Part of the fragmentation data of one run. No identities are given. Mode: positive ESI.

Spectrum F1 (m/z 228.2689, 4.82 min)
76.933: 5
84.960: 4
85.101: 15
90.977: 4
116.952: 21
117.959: 11
118.967: 12
119.975: 10
134.962: 12
135.970: 5
141.983: 5
142.991: 5
145.954: 4
146.961: 3
159.008: 3
162.008: 4
163.940: 6
163.965: 39
168.897: 2
177.017: 5
181.950: 3
181.976: 4
186.957: 2
186.981: 4
210.148: 3
228.268: 100

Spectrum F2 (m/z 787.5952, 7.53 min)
86.097: 33
102.935: 4
146.982: 6
184.073: 18
215.179: 4
309.002: 4
468.101: 4
535.048: 4
604.529: 100
625.341: 5
652.737: 5
668.733: 4
728.519: 66
787.591: 38

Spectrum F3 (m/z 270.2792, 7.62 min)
85.101: 10
195.249: 2
270.279: 100

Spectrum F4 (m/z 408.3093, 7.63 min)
81.019: 100
86.954: 4
94.026: 40
105.076: 5
108.042: 12
113.008: 11
122.057: 12
136.073: 11
150.089: 18
164.104: 17
178.120: 16
192.135: 12
206.152: 13
220.166: 5
221.175: 9
236.162: 24
248.164: 7
250.178: 93
266.172: 13
340.137: 5

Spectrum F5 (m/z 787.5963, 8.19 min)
86.096: 34
111.125: 4
146.982: 8
184.073: 27
276.000: 5
352.155: 4
426.111: 4
542.265: 5
604.528: 100
728.520: 60
743.596: 4
766.872: 4
787.594: 38

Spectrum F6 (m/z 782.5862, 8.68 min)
86.096: 19
95.085: 3
125.000: 3
146.982: 26
184.073: 100
185.076: 4
577.520: 5
599.499: 13
723.494: 12

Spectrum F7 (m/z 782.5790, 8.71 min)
86.096: 15
125.000: 5
146.982: 19
184.073: 100
185.077: 3
577.525: 2
599.503: 8
723.501: 7
782.570: 7

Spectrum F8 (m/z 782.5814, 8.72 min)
86.097: 19
125.000: 5
146.982: 20
184.073: 100
185.076: 3
577.518: 4
599.505: 8
723.495: 9
782.573: 9

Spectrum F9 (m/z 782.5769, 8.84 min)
86.097: 17
95.085: 3
125.000: 4
146.982: 18
184.073: 100
185.076: 5
186.077: 3
577.516: 2
599.498: 9
723.497: 8
782.565: 9

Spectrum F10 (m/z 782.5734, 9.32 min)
86.096: 17
95.085: 2
125.000: 5
146.982: 24
184.073: 100
185.077: 7
186.078: 5
577.518: 5
599.499: 13
723.492: 11
782.568: 12

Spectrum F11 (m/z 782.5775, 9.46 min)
86.096: 19
125.000: 5
146.982: 22
184.073: 100
185.077: 9
186.077: 5
577.518: 3
599.500: 12
723.488: 8

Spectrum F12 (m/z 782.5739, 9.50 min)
86.096: 18
125.000: 5
146.982: 21
184.073: 100
185.078: 7
186.078: 6
599.501: 10
723.497: 10
782.566: 12

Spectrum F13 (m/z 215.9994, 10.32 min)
87.977: 100
134.071: 3
173.989: 66
175.060: 2
175.084: 2
175.098: 4
176.106: 4

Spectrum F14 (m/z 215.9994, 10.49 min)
87.977: 100
134.071: 3
173.989: 61
175.098: 4

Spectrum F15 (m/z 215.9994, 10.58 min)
87.977: 100
134.071: 2
173.989: 67
174.102: 3
175.098: 2

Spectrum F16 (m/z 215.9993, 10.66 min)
87.977: 100
173.989: 63

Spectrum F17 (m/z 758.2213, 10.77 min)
91.057: 34
94.928: 3
149.045: 13
167.055: 37
221.083: 5
225.043: 17
239.094: 30
281.051: 10
283.033: 3
285.010: 9
299.062: 100
332.301: 3
342.997: 5
344.976: 17
355.070: 12
359.028: 50
373.299: 4
415.037: 18
429.090: 14
503.106: 10
718.521: 3

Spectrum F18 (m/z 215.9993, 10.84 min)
87.977: 100
173.988: 67

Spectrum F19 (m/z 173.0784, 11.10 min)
90.977: 14
114.091: 1
128.143: 1
173.078: 100

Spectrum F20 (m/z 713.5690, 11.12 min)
85.980: 3
165.088: 5
179.104: 6
300.243: 3
329.246: 5
335.183: 9
345.204: 8
350.843: 3
473.353: 4
475.340: 3
485.356: 7
503.368: 8
515.372: 11
541.386: 100
615.033: 3
681.535: 6
695.554: 19
713.569: 73

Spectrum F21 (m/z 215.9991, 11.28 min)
87.977: 100
173.988: 70
175.098: 2

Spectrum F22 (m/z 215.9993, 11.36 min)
87.977: 100
173.988: 67
175.098: 3

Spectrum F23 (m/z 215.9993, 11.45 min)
87.977: 100
173.988: 66

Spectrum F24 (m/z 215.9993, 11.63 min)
87.977: 100
173.988: 63

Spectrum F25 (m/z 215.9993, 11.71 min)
87.977: 100
173.988: 62
175.098: 2

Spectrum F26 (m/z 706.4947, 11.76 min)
184.073: 9
267.921: 2
327.078: 10
383.140: 33
439.202: 56
495.265: 100
524.053: 2
551.328: 45
607.297: 4
607.391: 42
635.591: 2
663.453: 28

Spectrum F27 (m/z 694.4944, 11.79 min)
115.855: 3
327.078: 11
383.140: 25
439.202: 54
495.266: 100
498.220: 3
551.327: 54
607.391: 55
663.451: 41

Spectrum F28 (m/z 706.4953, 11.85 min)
177.108: 3
184.073: 11
212.219: 3
311.672: 3
327.079: 12
368.946: 4
383.141: 24
439.204: 55
495.266: 100
551.328: 54
607.299: 5
607.391: 64
663.453: 43

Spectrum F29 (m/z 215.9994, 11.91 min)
87.977: 100
134.071: 2
173.989: 58
175.098: 2

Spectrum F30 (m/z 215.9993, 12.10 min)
87.977: 100
134.071: 2
173.988: 64

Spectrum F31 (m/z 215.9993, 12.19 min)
87.977: 100
173.989: 71
175.098: 2

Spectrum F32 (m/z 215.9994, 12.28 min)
87.977: 100
173.988: 63

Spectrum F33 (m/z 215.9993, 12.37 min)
87.977: 100
134.071: 2
173.988: 61

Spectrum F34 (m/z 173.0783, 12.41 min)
90.977: 11
114.091: 1
173.078: 100

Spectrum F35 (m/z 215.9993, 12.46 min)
87.977: 100
173.989: 62
175.098: 3

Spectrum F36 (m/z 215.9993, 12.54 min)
87.977: 100
134.071: 3
173.988: 61

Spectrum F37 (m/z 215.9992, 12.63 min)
87.977: 100
134.071: 3
173.989: 63
175.098: 3

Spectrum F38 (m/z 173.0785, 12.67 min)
86.097: 1
90.977: 12
114.091: 1
139.985: 1
173.078: 100

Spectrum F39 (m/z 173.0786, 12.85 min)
86.096: 1
90.977: 11
114.092: 1
173.078: 100

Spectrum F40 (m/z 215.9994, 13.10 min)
87.977: 100
134.071: 2
173.989: 56
174.103: 2
175.097: 3

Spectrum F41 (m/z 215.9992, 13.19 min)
87.977: 100
173.988: 61

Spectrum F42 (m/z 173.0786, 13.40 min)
86.096: 1
90.976: 13
113.070: 1
114.091: 1
173.078: 100

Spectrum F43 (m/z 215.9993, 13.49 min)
87.977: 100
173.988: 65
174.102: 2
175.098: 2

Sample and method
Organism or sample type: Tunicata
Acquired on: Q Exactive
Preparation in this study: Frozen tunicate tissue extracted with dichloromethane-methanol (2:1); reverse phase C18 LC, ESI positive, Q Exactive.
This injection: extract: dichloromethane-methanol (2:1); method: C18 reverse phase, ESI positive, Q Exactive; material: tunicate tissue; strain: Didemnum sp - Orange
Project: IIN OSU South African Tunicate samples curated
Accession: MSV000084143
